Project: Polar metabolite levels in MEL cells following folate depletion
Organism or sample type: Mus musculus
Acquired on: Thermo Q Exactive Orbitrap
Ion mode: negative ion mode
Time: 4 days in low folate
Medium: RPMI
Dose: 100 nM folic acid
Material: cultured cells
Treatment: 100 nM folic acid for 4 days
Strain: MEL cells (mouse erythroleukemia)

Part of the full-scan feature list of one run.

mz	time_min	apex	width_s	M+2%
415.344	1.74	1.9e5	9	-
343.171	1.74	1.5e5	11	-
646.619	1.74	1.5e5	20	-
291.201	1.74	1.5e5	10	-
279.164	1.74	1.5e5	10	-
689.479	1.74	1.3e5	11	-
359.282	1.74	1.2e5	13	-
763.568	1.74	1.1e5	27	-
699.500	1.74	1.1e5	14	-
301.218	1.74	1.0e5	10	-
752.554	1.74	1.0e5	14	-
509.290	1.74	1.0e5	14	-
804.546	1.74	9.6e4	14	-
307.158	1.74	8.2e4	13	-
805.550	1.74	8.1e4	10	-
802.567	1.74	7.6e4	23	-
447.136	1.74	7.4e4	10	-
663.465	1.74	7.0e4	19	-
661.449	1.74	6.6e4	10	-
387.313	1.74	6.2e4	6	-
506.290	1.74	6.1e4	14	-
79.957	1.74	6.0e4	7	-
91.177	1.74	5.0e4	13	-
388.157	1.76	2.3e5	16	-
297.245	1.76	2.0e5	16	-
228.206	1.76	1.7e5	17	-
313.276	1.76	1.1e5	9	-
329.307	1.76	9.4e4	13	-
568.271	1.76	8.8e4	13	-
618.587	1.76	7.3e4	14	-
361.298	1.76	6.3e4	11	-
672.502	1.76	5.5e4	10	-
311.976	1.76	5.4e4	6	-
280.953	1.78	3.2e5	7	-
130.932	1.78	1.8e5	40	-
528.274	1.78	1.6e5	14	-
196.985	1.78	1.3e5	9	-
481.247	1.78	1.2e5	19	-
225.187	1.78	1.0e5	27	-
223.029	1.81	3.8e5	14	-
619.293	1.81	2.4e5	16	-
240.059	1.81	2.3e5	11	-
218.987	1.81	2.2e5	11	-
241.057	1.81	1.9e5	10	-
621.309	1.81	1.8e5	17	-
390.241	1.81	1.5e5	13	-
643.293	1.81	1.0e5	14	-
645.309	1.81	8.6e4	11	-
287.260	1.81	6.5e4	9	-
552.275	1.81	5.3e4	9	-
526.259	1.81	5.0e4	10	-
584.360	1.83	4.7e5	20	-
271.229	1.83	4.5e5	13	-
309.172	1.83	3.7e5	14	-
236.106	1.83	2.7e5	11	-
221.155	1.83	2.6e5	19	-
482.255	1.83	2.0e5	22	-
524.301	1.83	1.7e5	19	-
522.285	1.83	1.3e5	16	-
423.290	1.83	1.3e5	20	-
235.171	1.83	8.6e4	34	-
623.324	1.83	8.5e4	10	-
236.097	1.83	5.4e4	7	-
241.182	1.83	5.2e4	14	-
295.229	1.83	5.0e4	6	-
311.151	1.83	4.9e4	10	-
469.248	1.83	4.6e4	14	-
163.062	1.85	3.9e5	10	-
219.176	1.85	3.7e5	24	-
496.270	1.85	2.5e5	16	-
168.990	1.85	1.1e5	6	-
479.299	1.85	1.1e5	20	-
297.147	1.85	1.0e5	10	-
570.381	1.85	9.9e4	20	-
572.295	1.85	9.8e4	17	-
220.147	1.85	8.5e4	14	-
299.203	1.85	7.8e4	11	-
313.239	1.85	7.2e4	17	-
223.135	1.85	7.2e4	27	-
235.134	1.85	6.2e4	22	-
237.150	1.85	4.9e4	10	-
467.280	1.88	2.6e5	20	-
193.091	1.88	1.2e5	6	-
288.128	1.88	9.3e4	6	-
243.197	1.88	7.6e4	11	-
595.292	1.88	6.8e4	17	-
628.330	1.88	5.8e4	11	-
500.280	1.88	5.7e4	10	-
569.368	1.88	5.5e4	16	-
123.057	1.88	4.3e4	9	-
409.238	1.90	2.9e5	19	-
269.140	1.90	2.4e5	10	-
395.259	1.90	1.8e5	19	-
435.253	1.90	1.6e5	20	-
211.135	1.90	1.4e5	10	-
353.235	1.90	1.1e5	10	-
580.329	1.90	9.2e4	13	-
207.140	1.90	8.0e4	17	-
407.222	1.90	7.1e4	20	-
377.235	1.90	6.7e4	9	-
